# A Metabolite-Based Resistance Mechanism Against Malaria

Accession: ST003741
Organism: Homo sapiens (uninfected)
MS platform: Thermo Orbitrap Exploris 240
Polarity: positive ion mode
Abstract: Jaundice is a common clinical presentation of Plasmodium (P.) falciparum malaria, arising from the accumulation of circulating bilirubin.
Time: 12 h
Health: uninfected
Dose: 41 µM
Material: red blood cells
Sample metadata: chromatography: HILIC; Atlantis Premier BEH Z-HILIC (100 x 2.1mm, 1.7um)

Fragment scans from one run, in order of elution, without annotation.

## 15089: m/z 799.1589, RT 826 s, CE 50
444.577: 999

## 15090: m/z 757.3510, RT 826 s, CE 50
84.081: 430
86.096: 434
110.071: 999
115.102: 291
317.750: 265
719.795: 271

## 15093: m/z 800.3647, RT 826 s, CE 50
89.106: 578
89.283: 691
110.071: 999

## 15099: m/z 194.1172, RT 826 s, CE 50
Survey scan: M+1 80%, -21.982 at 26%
58.065: 336
107.049: 182
124.124: 64
135.044: 999
194.117: 492

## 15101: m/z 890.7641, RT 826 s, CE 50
720.395: 999

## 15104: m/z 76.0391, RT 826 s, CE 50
40.677: 659
65.212: 643
66.455: 616
72.005: 645
76.039: 999

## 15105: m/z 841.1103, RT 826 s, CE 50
825.706: 999

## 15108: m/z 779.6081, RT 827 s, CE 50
789.494: 663
1492.862: 646
2039.220: 684
3985.766: 999

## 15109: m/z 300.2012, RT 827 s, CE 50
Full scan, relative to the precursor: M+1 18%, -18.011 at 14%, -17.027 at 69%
54.625: 911
79.208: 999
98.742: 869
171.300: 919
182.819: 892

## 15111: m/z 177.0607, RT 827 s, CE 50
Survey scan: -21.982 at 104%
49.461: 999
109.064: 941

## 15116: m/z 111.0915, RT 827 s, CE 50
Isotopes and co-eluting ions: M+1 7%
70.065: 209
111.092: 999

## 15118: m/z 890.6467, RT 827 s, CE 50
422.962: 750
528.243: 780
558.828: 838
767.439: 999

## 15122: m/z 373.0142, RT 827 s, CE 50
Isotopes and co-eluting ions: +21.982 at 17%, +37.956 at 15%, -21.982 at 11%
65.937: 999
69.108: 986

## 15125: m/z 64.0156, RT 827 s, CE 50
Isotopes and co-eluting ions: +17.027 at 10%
40.243: 765
40.574: 999
40.986: 719
41.403: 740
42.114: 855
44.483: 738
46.999: 742
47.947: 876
47.978: 799
48.339: 761
48.977: 723
50.618: 785
51.139: 763
53.235: 798
53.770: 786
54.860: 927
56.344: 760
56.445: 819
57.387: 741
58.649: 857
58.909: 854
59.026: 703
62.261: 976

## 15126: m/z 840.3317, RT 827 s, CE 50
90.043: 493
110.071: 999
191.960: 467
228.856: 535
256.773: 545
325.153: 546
407.299: 533
826.049: 492

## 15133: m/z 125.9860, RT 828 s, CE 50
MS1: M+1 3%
70.065: 266
84.960: 444
86.059: 218
108.045: 999

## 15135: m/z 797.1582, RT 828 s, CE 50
684.429: 999

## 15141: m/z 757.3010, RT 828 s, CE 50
84.081: 569
86.096: 605
110.071: 999
120.081: 469
129.102: 345

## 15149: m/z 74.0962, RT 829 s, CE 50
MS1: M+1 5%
46.065: 105
74.096: 999

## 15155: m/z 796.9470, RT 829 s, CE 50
572.271: 999
742.506: 960

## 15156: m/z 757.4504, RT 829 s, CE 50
84.081: 539
86.096: 549
110.071: 999
120.081: 398
129.102: 298

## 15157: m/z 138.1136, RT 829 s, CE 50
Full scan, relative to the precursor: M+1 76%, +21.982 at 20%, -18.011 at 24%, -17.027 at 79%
52.909: 332
74.079: 999
81.014: 326
91.945: 326

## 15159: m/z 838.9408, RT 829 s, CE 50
98.343: 879
117.579: 999
173.443: 878
192.347: 863

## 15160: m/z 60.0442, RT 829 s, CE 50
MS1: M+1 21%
42.034: 19
43.018: 351
51.080: 9
60.044: 999

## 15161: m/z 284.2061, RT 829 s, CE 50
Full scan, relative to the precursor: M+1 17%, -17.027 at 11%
56.196: 912
71.529: 836
81.508: 847
127.331: 821
198.149: 840
228.438: 999

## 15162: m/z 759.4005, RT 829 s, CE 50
601.486: 999

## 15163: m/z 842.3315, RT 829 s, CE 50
103.872: 187
110.071: 999
120.081: 367
129.103: 324

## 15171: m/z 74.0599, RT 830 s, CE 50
46.065: 999
74.060: 81

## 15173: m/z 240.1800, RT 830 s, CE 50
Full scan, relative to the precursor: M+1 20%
65.341: 728
74.901: 754
89.722: 745
101.637: 683
104.822: 999
111.299: 731
150.211: 856
163.615: 822
220.609: 704

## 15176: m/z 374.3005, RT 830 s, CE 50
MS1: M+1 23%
50.302: 744
83.152: 641
91.535: 759
113.684: 682
153.156: 649
196.614: 674
228.429: 999

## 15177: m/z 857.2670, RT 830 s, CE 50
467.635: 999

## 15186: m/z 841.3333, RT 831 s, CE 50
553.307: 999
654.376: 672

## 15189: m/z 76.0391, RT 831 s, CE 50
40.513: 331
41.654: 369
50.733: 327
76.040: 999

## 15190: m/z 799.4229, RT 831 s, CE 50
445.209: 999

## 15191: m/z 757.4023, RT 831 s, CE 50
755.054: 999

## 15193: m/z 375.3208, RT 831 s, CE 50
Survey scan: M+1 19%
50.687: 975
59.110: 826
80.221: 974
82.216: 790
84.773: 776
94.986: 999
203.352: 782
212.924: 879
282.965: 925

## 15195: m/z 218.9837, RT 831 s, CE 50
50.351: 879
62.350: 746
86.756: 813
93.630: 871
119.767: 782
136.932: 853
211.660: 999

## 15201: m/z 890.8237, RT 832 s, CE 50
537.263: 685
767.453: 730
768.429: 760
888.015: 999

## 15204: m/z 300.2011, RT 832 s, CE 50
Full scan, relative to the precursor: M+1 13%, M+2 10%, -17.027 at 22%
72.895: 841
78.863: 775
100.733: 999
257.581: 812

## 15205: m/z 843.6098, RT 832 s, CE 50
1212.482: 999
1696.732: 738
4237.749: 848

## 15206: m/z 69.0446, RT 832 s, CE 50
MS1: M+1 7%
56.357: 100
60.060: 108
62.642: 112
69.045: 999

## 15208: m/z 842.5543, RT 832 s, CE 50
110.071: 999
120.081: 241
129.102: 364

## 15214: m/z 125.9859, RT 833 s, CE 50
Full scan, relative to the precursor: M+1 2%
41.173: 425
43.937: 399
44.574: 429
82.236: 415
94.577: 392
106.742: 417
108.044: 999
119.755: 444

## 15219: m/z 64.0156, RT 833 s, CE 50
40.938: 607
41.038: 682
41.807: 727
42.729: 724
43.081: 962
43.303: 709
43.586: 782
43.760: 738
45.464: 706
46.043: 714
47.388: 717
47.452: 725
47.905: 863
48.945: 748
51.266: 999
52.793: 858
53.670: 728
53.685: 834
55.994: 830
56.984: 758
57.887: 740
60.003: 732

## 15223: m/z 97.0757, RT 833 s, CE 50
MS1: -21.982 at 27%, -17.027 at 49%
50.365: 103
97.076: 999

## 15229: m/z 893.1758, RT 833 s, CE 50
669.360: 999

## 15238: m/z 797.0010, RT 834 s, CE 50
443.048: 633
495.822: 677
529.251: 999
556.946: 786
602.229: 826
640.329: 758
644.853: 764
678.443: 784
738.058: 791
745.540: 731
761.712: 773

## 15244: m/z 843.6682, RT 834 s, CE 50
759.676: 999

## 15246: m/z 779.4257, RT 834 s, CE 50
836.803: 953
2425.648: 999

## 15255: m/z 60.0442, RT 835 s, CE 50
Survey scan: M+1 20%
42.034: 11
43.018: 368
60.044: 999

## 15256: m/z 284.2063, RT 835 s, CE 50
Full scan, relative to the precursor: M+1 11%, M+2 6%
59.779: 902
64.994: 909
202.235: 999
228.439: 998
